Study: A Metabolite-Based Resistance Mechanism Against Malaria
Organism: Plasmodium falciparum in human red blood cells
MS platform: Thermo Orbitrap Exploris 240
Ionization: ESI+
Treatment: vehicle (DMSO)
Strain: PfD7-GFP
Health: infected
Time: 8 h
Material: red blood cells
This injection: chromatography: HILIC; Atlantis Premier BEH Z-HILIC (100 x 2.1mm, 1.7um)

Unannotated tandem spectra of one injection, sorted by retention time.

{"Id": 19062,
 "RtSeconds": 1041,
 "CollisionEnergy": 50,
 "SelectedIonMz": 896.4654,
 "mz": [500.2457],
 "intensity": [100]}

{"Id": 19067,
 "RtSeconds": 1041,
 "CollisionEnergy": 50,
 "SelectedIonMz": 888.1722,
 "mz": [110.0714, 120.0807, 129.1023, 205.7711, 717.4338],
 "intensity": [100, 33, 66, 30, 27]}

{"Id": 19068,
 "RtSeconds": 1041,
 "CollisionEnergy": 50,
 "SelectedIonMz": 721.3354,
 "mz": [481.9937, 719.6675],
 "intensity": [71, 100]}

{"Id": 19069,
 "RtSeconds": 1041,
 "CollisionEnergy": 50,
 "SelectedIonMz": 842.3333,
 "mz": [654.3549, 767.4481],
 "intensity": [86, 100]}

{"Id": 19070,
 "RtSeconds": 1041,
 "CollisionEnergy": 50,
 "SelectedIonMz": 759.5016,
 "mz": [522.1024, 602.5342],
 "intensity": [91, 100]}

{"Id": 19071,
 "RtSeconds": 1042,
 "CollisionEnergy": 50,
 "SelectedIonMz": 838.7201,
 "mz": [110.0712, 129.1031, 173.1114, 174.8451, 309.9090, 391.2573, 529.5546],
 "intensity": [100, 47, 40, 44, 36, 47, 51]}

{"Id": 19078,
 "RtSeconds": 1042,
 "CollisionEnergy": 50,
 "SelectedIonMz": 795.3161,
 "mz": [140.1172, 263.0665, 365.6175, 680.8244],
 "intensity": [76, 90, 97, 100]}

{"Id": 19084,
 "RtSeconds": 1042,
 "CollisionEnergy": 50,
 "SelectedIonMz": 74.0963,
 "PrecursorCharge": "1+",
 "mz": [46.0651, 74.0964],
 "intensity": [10, 100]}

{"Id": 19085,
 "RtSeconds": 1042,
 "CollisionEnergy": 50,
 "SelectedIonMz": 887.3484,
 "mz": [110.0714, 120.0815, 129.1028, 197.1219, 701.5573],
 "intensity": [100, 37, 38, 34, 53]}

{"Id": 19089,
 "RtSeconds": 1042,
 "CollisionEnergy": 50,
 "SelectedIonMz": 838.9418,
 "mz": [110.0714, 120.0803, 129.1030, 136.0763, 171.9262, 209.9628, 328.3381, 447.3355],
 "intensity": [100, 43, 57, 26, 26, 31, 30, 28]}

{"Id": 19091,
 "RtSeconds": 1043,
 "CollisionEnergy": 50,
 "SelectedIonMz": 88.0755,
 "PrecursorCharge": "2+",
 "mz": [42.0339, 42.6664, 43.0179, 43.0543, 48.4330, 55.7914, 70.0651, 88.0755, 101.7919],
 "intensity": [7, 7, 15, 11, 7, 7, 57, 100, 7]}

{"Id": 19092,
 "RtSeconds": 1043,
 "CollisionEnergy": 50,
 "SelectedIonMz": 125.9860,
 "mz": [41.7390, 42.5785, 44.8449, 45.6067, 54.8378, 71.4967, 74.1490, 108.0444, 120.5232],
 "intensity": [61, 64, 59, 61, 57, 73, 55, 100, 62]}

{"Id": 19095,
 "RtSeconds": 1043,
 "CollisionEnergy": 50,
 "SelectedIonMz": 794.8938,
 "mz": [110.0720, 223.9570, 275.1655, 280.7613, 612.4251],
 "intensity": [100, 70, 74, 82, 86]}

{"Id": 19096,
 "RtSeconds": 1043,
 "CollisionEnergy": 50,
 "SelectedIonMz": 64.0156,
 "mz": [41.2495, 41.5032, 44.5127, 44.8257, 55.3775],
 "intensity": [93, 93, 99, 100, 98]}

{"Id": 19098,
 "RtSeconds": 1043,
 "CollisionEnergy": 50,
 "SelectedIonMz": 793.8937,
 "mz": [161.5465, 501.2878],
 "intensity": [85, 100]}

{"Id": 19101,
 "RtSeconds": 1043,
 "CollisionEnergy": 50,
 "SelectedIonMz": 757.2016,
 "mz": [467.1930, 553.3105, 607.3329, 654.3643, 655.3527, 699.6475, 750.4146],
 "intensity": [53, 47, 48, 100, 56, 50, 55]}

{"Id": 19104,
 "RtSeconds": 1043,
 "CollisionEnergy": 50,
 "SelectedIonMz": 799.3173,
 "mz": [637.3317, 677.3389],
 "intensity": [100, 99]}

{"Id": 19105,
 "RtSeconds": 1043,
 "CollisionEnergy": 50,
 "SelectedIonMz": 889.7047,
 "mz": [489.8779],
 "intensity": [100]}

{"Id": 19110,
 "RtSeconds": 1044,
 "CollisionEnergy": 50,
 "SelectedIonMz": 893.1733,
 "mz": [553.3201, 654.3506, 767.4409],
 "intensity": [50, 62, 100]}

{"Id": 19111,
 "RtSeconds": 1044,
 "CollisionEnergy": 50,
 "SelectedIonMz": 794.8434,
 "mz": [84.0807, 127.1548, 216.9758, 342.9283, 374.0104, 393.0249],
 "intensity": [100, 80, 78, 94, 86, 83]}

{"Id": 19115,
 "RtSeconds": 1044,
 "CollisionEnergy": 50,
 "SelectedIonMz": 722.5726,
 "mz": [84.0802, 86.0965, 110.0714, 120.0812, 129.1024, 161.1026, 188.9793, 228.9998, 550.0732, 587.1879],
 "intensity": [74, 100, 100, 51, 68, 47, 45, 45, 44, 44]}

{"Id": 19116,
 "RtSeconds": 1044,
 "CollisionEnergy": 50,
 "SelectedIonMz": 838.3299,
 "mz": [110.0718, 263.8459, 287.7948, 317.0552, 379.7633, 664.4832],
 "intensity": [100, 57, 56, 53, 61, 64]}

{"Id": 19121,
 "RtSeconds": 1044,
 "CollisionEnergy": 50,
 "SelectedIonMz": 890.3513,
 "mz": [405.2285, 441.1935, 467.1897, 497.2110, 513.2500, 524.2504, 553.3102, 564.2831, 621.3517, 637.3316, 654.3575, 655.3588, 656.3730, 693.3798, 749.4377, 750.4379, 767.4482, 768.4550, 778.4225, 820.4914, 849.4564, 866.5160],
 "intensity": [26, 21, 36, 28, 24, 23, 55, 21, 25, 35, 100, 30, 35, 25, 31, 23, 81, 40, 22, 43, 25, 41]}

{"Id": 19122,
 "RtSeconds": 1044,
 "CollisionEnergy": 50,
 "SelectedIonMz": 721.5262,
 "mz": [719.4694],
 "intensity": [100]}

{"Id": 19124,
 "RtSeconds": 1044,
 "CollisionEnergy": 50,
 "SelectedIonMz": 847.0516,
 "mz": [404.7601, 415.8673, 434.3270, 437.0642, 448.1222, 466.0135, 491.9725, 504.2630, 515.5942, 525.0591, 552.4605, 558.9871, 608.2490, 638.8117, 660.4948, 769.6191, 770.4917, 791.7693],
 "intensity": [82, 77, 76, 91, 94, 80, 82, 72, 71, 84, 80, 79, 80, 93, 73, 100, 70, 86]}

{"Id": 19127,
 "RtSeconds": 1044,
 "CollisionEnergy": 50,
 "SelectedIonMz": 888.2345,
 "mz": [105.8637, 110.0712, 117.1080, 129.1029, 199.0399, 209.0911, 780.1305],
 "intensity": [48, 100, 46, 54, 51, 53, 49]}

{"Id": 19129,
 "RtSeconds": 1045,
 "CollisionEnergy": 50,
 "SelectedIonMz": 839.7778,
 "mz": [98.8774, 102.0168, 110.0713, 120.0815, 129.1020, 159.0940, 305.9334],
 "intensity": [31, 35, 100, 33, 55, 35, 29]}

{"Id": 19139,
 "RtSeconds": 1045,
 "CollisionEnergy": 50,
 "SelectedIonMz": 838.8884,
 "mz": [110.0717, 159.8956, 316.9141, 388.0413, 492.3882, 523.4415, 548.5474],
 "intensity": [100, 48, 45, 48, 50, 64, 61]}

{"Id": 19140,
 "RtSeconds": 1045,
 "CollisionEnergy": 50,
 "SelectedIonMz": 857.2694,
 "mz": [102.0545, 110.0714, 120.0809, 129.1026],
 "intensity": [26, 88, 42, 100]}

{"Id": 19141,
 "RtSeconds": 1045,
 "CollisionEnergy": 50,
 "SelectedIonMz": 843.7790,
 "mz": [553.3099, 585.0535, 708.6345],
 "intensity": [100, 100, 93]}

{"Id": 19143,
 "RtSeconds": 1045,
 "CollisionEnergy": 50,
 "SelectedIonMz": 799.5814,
 "mz": [456.4899, 461.5646, 472.3791, 479.7568, 497.2719, 515.0803, 536.6804, 585.1307, 621.6141, 680.7274, 692.8655, 693.3770, 767.4543],
 "intensity": [61, 66, 71, 71, 100, 80, 67, 73, 82, 83, 89, 72, 83]}

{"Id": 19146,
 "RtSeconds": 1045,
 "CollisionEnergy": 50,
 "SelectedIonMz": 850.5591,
 "mz": [575.5641, 608.9890],
 "intensity": [100, 83]}

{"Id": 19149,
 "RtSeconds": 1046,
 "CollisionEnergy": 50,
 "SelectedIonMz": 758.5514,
 "mz": [84.0808, 86.0964, 110.0712, 120.0810, 129.1015],
 "intensity": [65, 40, 100, 37, 27]}

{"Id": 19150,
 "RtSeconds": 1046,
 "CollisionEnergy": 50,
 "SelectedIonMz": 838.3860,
 "mz": [115.8632, 116.5233],
 "intensity": [100, 94]}

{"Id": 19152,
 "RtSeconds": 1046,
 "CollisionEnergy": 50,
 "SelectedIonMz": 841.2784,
 "mz": [400.1619, 467.1904, 524.2527, 553.3095, 554.2990, 600.2952, 621.3540, 628.3276, 637.3271, 654.3572, 655.3593, 656.3651, 693.3835, 749.4420, 767.4386, 768.4445, 772.4229, 772.9221, 807.4139, 808.4510, 820.4785, 831.4518],
 "intensity": [25, 33, 23, 37, 18, 21, 17, 18, 33, 100, 35, 19, 17, 21, 74, 39, 34, 17, 17, 20, 31, 19]}

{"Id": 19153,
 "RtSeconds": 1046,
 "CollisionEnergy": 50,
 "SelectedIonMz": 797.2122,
 "mz": [441.1977, 445.2073, 467.1827, 476.2631, 553.3147, 607.3389, 637.3289, 654.3583, 656.8572, 693.3853, 700.1288, 767.4442, 768.4445, 794.6399],
 "intensity": [35, 35, 32, 31, 48, 37, 36, 100, 34, 40, 30, 83, 59, 43]}

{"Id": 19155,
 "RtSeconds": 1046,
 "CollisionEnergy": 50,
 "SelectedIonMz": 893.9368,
 "mz": [432.7454, 654.3619],
 "intensity": [54, 100]}

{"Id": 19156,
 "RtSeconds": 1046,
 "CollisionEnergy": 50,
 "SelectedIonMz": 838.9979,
 "mz": [110.0717, 111.9546, 120.0808, 129.9985, 213.0426, 227.8900, 268.2790, 438.3061],
 "intensity": [100, 42, 56, 46, 52, 40, 42, 43]}

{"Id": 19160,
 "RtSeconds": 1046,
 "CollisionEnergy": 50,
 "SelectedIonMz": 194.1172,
 "mz": [58.0652, 107.0489, 135.0441, 151.8761, 194.1184],
 "intensity": [34, 25, 100, 13, 54]}

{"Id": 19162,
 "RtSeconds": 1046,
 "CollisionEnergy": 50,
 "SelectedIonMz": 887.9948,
 "mz": [108.0281, 110.0708, 111.8495, 121.9599, 129.1020, 647.8129, 689.2521, 758.4608],
 "intensity": [52, 100, 46, 49, 55, 53, 44, 54]}

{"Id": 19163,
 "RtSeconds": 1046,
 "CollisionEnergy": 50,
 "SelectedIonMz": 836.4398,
 "mz": [89.5746, 101.2883, 101.9560, 110.0711, 224.6787, 300.3086],
 "intensity": [47, 43, 46, 100, 41, 44]}

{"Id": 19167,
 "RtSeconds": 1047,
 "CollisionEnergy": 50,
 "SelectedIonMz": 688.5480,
 "mz": [82.9588, 84.0804, 86.0957, 105.0683, 110.0714, 120.0807, 129.1029, 136.0390, 180.9898, 260.9274, 404.6693],
 "intensity": [31, 75, 57, 35, 100, 49, 37, 34, 30, 31, 33]}

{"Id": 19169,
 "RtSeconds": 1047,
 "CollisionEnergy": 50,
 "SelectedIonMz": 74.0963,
 "mz": [46.0651, 74.0964],
 "intensity": [10, 100]}

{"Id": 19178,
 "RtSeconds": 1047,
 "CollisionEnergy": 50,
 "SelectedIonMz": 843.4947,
 "mz": [542.6660, 654.3623],
 "intensity": [86, 100]}

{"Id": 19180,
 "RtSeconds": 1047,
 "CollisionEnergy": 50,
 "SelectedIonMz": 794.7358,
 "mz": [137.8913, 154.1434, 172.8716, 541.0045, 725.5343],
 "intensity": [100, 88, 83, 93, 90]}

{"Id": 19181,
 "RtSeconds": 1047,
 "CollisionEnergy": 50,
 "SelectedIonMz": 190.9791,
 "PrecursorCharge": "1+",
 "mz": [105.0897, 105.9631, 140.6389, 176.6693],
 "intensity": [35, 100, 37, 42]}

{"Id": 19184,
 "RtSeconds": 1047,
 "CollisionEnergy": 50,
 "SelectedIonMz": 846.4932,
 "mz": [430.4943, 456.1171, 594.0452],
 "intensity": [94, 93, 100]}

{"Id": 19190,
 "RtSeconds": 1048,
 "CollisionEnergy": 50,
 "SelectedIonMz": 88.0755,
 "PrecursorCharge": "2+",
 "mz": [43.0179, 43.0541, 45.5244, 46.0743, 57.0880, 58.6374, 70.0650, 71.0489, 83.8852, 88.0756, 90.5676, 90.6379, 116.3047, 124.5434],
 "intensity": [19, 8, 7, 6, 6, 6, 56, 7, 6, 100, 6, 6, 6, 6]}

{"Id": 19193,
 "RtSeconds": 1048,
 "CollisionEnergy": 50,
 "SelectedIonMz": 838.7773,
 "mz": [110.0713, 150.0887, 161.8320, 607.5629],
 "intensity": [92, 85, 85, 100]}

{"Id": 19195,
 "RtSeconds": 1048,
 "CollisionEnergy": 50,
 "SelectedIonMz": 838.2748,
 "mz": [124.7978, 228.4185, 495.3643, 546.2055, 638.3477],
 "intensity": [85, 100, 78, 74, 74]}

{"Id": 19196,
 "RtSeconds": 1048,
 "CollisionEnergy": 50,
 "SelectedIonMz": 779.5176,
 "mz": [593.1758],
 "intensity": [100]}

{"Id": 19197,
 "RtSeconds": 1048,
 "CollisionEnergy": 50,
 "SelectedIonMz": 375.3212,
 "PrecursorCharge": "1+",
 "mz": [52.0443, 61.0390, 62.9146, 67.9918, 84.0330, 92.0538, 93.0787, 94.0606, 120.0780, 137.1590, 137.8692, 209.0248, 235.8603, 238.9968, 244.7630, 269.1950, 273.3399, 280.9339, 305.6960, 328.9318, 344.9582, 359.9748],
 "intensity": [84, 87, 74, 76, 70, 79, 86, 71, 72, 73, 80, 81, 73, 71, 75, 100, 88, 96, 81, 70, 91, 83]}

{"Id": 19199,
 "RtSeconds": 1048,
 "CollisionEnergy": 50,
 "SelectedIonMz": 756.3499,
 "mz": [110.0714, 131.0280, 226.9890, 529.2971, 623.7169],
 "intensity": [100, 43, 38, 41, 41]}

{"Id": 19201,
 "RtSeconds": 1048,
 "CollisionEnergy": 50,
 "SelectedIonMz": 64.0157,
 "mz": [40.5684, 41.0091, 41.2934, 42.0140, 42.4847, 42.4971, 43.3013, 44.2410, 45.5166, 45.9538, 47.2825, 48.5128, 49.0165, 49.0192, 49.6859, 49.9281, 50.1107, 51.5819, 51.8877, 52.5760, 57.4250, 62.0754],
 "intensity": [88, 91, 81, 70, 81, 96, 86, 100, 98, 89, 93, 77, 82, 71, 78, 82, 78, 82, 86, 81, 78, 94]}

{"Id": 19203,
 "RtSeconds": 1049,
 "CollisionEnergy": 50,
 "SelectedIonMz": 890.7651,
 "mz": [400.1656, 409.2249, 467.1865, 484.2872, 524.2552, 542.3059, 553.3082, 595.3434, 637.3361, 654.3599, 732.3878, 749.4305, 750.4446, 767.4469, 768.4385, 772.9194, 813.4271, 820.4793, 854.4525, 865.4901, 866.5030, 867.5034],
 "intensity": [45, 30, 36, 36, 39, 28, 45, 40, 44, 87, 36, 38, 35, 100, 30, 50, 34, 37, 42, 40, 65, 35]}

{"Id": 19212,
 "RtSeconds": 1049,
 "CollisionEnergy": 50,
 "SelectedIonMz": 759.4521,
 "mz": [1080.1659, 1720.8452, 1843.6332, 1945.5314],
 "intensity": [86, 100, 82, 97]}

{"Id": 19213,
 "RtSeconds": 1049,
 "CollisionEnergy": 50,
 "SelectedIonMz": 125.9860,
 "mz": [108.0440, 115.6104, 120.0018],
 "intensity": [100, 44, 44]}

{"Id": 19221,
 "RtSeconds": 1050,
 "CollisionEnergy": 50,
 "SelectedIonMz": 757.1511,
 "mz": [459.5817],
 "intensity": [100]}

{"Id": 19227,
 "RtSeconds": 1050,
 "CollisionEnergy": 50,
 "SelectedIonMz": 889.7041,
 "mz": [110.0708, 120.0807, 129.1023, 550.2141],
 "intensity": [100, 23, 25, 18]}

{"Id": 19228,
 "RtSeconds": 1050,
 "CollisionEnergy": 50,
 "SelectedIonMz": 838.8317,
 "mz": [176.1749, 243.0303, 307.0792, 705.3885, 782.8077],
 "intensity": [91, 100, 96, 96, 95]}

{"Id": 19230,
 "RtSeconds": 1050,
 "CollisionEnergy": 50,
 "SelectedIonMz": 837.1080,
 "mz": [142.1848, 175.8960, 382.9619, 631.5311],
 "intensity": [100, 81, 74, 79]}

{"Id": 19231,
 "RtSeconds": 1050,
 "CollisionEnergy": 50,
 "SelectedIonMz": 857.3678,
 "mz": [1564.5120, 3673.6294, 4982.3550, 5215.7188],
 "intensity": [72, 83, 79, 100]}

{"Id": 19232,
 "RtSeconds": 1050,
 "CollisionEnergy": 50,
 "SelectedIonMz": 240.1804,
 "mz": [80.4314, 88.7158, 96.9747, 101.0224, 226.0710, 228.4414],
 "intensity": [94, 100, 94, 87, 94, 100]}
